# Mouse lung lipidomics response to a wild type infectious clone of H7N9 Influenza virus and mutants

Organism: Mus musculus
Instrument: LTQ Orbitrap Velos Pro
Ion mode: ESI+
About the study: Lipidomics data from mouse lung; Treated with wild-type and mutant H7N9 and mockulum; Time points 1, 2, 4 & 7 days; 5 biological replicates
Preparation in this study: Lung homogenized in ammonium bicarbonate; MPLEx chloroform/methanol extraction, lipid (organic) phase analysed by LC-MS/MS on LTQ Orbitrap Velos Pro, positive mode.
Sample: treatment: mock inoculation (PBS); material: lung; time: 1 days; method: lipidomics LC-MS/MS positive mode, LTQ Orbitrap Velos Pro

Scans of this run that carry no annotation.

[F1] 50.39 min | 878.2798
mz,intensity
104.107,8
125.110,6
146.982,15
184.073,100
207.998,8
209.934,5
230.283,7
243.994,6
282.977,5
305.981,10
355.071,8
475.239,5
507.217,7
511.919,6
562.181,7
695.500,30
791.453,9
846.504,8

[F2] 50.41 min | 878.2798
mz,intensity
280.986,22
341.027,14
355.013,95
371.008,31
429.196,29
445.089,33
503.181,40
519.148,19
577.235,20
602.167,14
623.607,33
695.726,12
791.545,24
814.765,17
815.455,26
819.568,100
859.761,22
860.680,49

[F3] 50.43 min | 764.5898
mz,intensity
91.054,2
95.086,2
105.070,1
117.954,1
121.102,1
125.000,2
161.132,1
175.827,1
184.073,100
185.077,10
242.921,1
255.015,1
337.275,2
338.276,3
339.288,2
561.089,1
624.507,12
706.549,1

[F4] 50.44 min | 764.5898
mz,intensity
184.003,14
185.070,2
527.418,1
580.619,2
623.588,8
624.556,100
706.583,4
707.584,26
720.600,2
730.115,1
747.632,4

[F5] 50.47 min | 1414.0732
mz,intensity
706.571,63
707.570,100
708.561,60
709.474,2
720.562,8
721.662,18
722.573,9
792.787,2
793.701,1
889.820,2
890.766,7
891.747,5
1355.129,6

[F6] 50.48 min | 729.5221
mz,intensity
184.044,11
524.576,2
545.552,7
546.522,13
669.599,54
670.508,100
671.283,5
711.649,2

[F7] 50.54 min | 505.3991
mz,intensity
184.214,11
239.195,8
250.232,10
253.263,12
281.215,15
283.012,13
306.276,9
417.069,16
426.207,9
442.015,16
447.322,22
452.438,11
460.349,43
463.774,11
487.434,100
488.384,26
489.199,14
497.268,29

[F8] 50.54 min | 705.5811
mz,intensity
184.082,100
185.092,14
186.194,10
575.608,3
628.784,2
687.802,13

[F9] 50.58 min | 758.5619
mz,intensity
183.982,100
184.978,15
185.960,6
281.005,11
282.017,1
341.036,1
355.083,2
429.060,8
503.115,12
504.110,2
575.589,1
617.619,2
682.615,1
699.381,9
700.573,2
739.807,1
740.608,4
741.433,1

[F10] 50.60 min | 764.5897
mz,intensity
184.021,15
478.446,1
526.380,2
579.640,7
623.545,100
624.358,2
705.559,1
706.630,67
707.608,1
746.580,4

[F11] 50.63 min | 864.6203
mz,intensity
184.110,12
237.196,8
540.725,15
568.538,5
604.720,7
679.598,100
702.668,6
706.599,8
707.576,5
728.668,57
788.408,6
801.694,8
802.458,5
804.668,17
805.672,16
806.694,50
832.847,7
846.758,42

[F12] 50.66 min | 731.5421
mz,intensity
184.026,100
184.994,20
185.984,4
547.610,2
548.621,3
671.501,9
672.511,34
713.695,8
